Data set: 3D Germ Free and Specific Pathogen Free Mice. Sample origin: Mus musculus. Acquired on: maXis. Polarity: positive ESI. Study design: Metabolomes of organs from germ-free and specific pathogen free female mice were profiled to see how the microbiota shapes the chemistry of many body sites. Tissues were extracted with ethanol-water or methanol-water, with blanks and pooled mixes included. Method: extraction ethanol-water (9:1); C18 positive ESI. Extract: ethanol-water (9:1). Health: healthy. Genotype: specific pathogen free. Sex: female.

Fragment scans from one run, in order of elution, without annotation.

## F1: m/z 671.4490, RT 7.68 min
BEGIN PEAKS
184.072/1617
347.219/9999
348.222/1936
349.225/370
END PEAKS

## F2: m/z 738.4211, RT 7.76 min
BEGIN PEAKS
97.109/537
120.879/650
184.074/9999
184.107/529
189.123/589
227.124/693
309.129/615
313.270/580
319.170/563
373.190/589
377.133/589
409.323/563
481.359/823
492.381/659
508.316/641
558.378/589
675.350/546
681.359/875
734.456/745
735.436/529
736.434/589
738.414/2235
END PEAKS

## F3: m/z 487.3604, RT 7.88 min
BEGIN PEAKS
90.975/1352
92.056/1258
108.973/1678
149.076/1584
169.011/956
184.073/1212
193.050/956
204.025/1049
213.157/933
215.124/1025
240.108/1235
242.291/1376
267.202/1166
273.060/1282
273.188/1189
300.084/933
341.318/979
385.204/1142
478.223/956
479.323/1049
485.374/1049
487.360/9999
END PEAKS

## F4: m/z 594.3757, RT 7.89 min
BEGIN PEAKS
95.088/1543
114.139/1035
115.039/1367
122.984/1211
123.041/1055
125.005/1152
129.053/1211
149.131/1074
169.013/1113
184.076/2480
185.088/1269
197.078/1172
241.228/1230
266.286/1406
329.974/1289
341.301/9999
367.189/1289
403.161/1406
413.164/1426
419.357/1328
445.252/1191
575.258/1172
END PEAKS

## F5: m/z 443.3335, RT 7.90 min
BEGIN PEAKS
95.084/743
101.020/1009
124.997/1094
139.058/799
145.002/771
152.076/771
156.048/968
159.080/842
181.019/1009
184.073/1388
219.107/1052
220.068/729
223.273/1023
249.080/743
253.137/757
286.054/729
287.037/771
339.216/1009
355.213/898
371.337/757
399.231/940
443.334/9999
END PEAKS

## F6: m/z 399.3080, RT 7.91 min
BEGIN PEAKS
121.067/1705
125.000/1705
130.996/1421
135.120/1318
147.116/1731
153.068/1369
159.120/1291
161.127/1163
184.070/1886
198.989/1059
206.061/1291
211.151/1059
235.199/1240
242.279/1601
267.290/1240
293.169/1499
311.892/1214
317.155/1421
324.282/1395
394.878/1111
396.127/1421
399.307/9999
END PEAKS

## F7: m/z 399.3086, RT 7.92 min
BEGIN PEAKS
81.097/967
117.074/1301
125.003/762
132.104/818
140.061/1003
159.115/743
160.057/799
171.030/1041
184.000/1041
184.073/1152
184.127/1134
185.172/1672
191.176/911
195.088/985
227.175/1097
234.103/911
295.204/743
311.089/762
324.150/1022
379.318/873
397.204/855
399.307/9999
END PEAKS

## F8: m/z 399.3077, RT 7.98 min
BEGIN PEAKS
83.963/893
98.987/911
104.108/877
107.090/1299
115.054/1248
117.072/843
119.087/1416
128.061/877
129.076/860
131.087/961
142.137/1045
159.123/1180
184.076/1113
197.134/944
211.143/1045
218.100/944
245.128/1113
269.192/1231
269.218/978
275.975/877
281.288/961
399.308/9999
END PEAKS

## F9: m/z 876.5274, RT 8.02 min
BEGIN PEAKS
95.047/435
161.097/503
184.074/9999
185.076/1085
279.177/564
341.310/496
617.376/454
695.505/405
696.483/429
699.526/484
704.411/490
818.455/527
820.474/496
838.467/472
857.530/527
862.545/454
872.542/852
873.459/552
873.555/527
874.526/564
874.576/478
876.527/1986
END PEAKS

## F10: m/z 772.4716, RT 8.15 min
BEGIN PEAKS
97.103/648
135.078/763
140.900/716
181.099/693
184.074/9999
185.080/693
195.005/648
195.096/624
247.164/648
283.019/693
284.265/682
307.059/671
313.271/659
372.173/636
409.254/856
507.375/740
629.541/659
711.368/671
713.450/763
716.392/728
737.525/648
755.480/774
END PEAKS

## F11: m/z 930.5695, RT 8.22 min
BEGIN PEAKS
107.049/591
183.084/646
184.074/9999
185.079/1291
215.141/618
342.351/691
506.366/864
565.006/618
586.450/609
592.405/609
644.261/582
671.487/873
696.381/600
703.443/654
713.321/582
892.527/773
895.451/582
910.544/800
926.625/609
927.556/1127
928.547/1073
930.573/1409
END PEAKS

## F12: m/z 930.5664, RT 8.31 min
BEGIN PEAKS
184.073/9999
310.314/925
341.303/885
342.321/859
395.308/898
449.128/845
618.473/898
623.595/885
669.466/819
751.491/1030
773.518/859
845.585/1056
892.537/845
911.561/1123
912.573/964
915.507/991
915.957/859
926.515/845
927.570/938
928.496/1004
928.577/1427
930.553/2602
END PEAKS
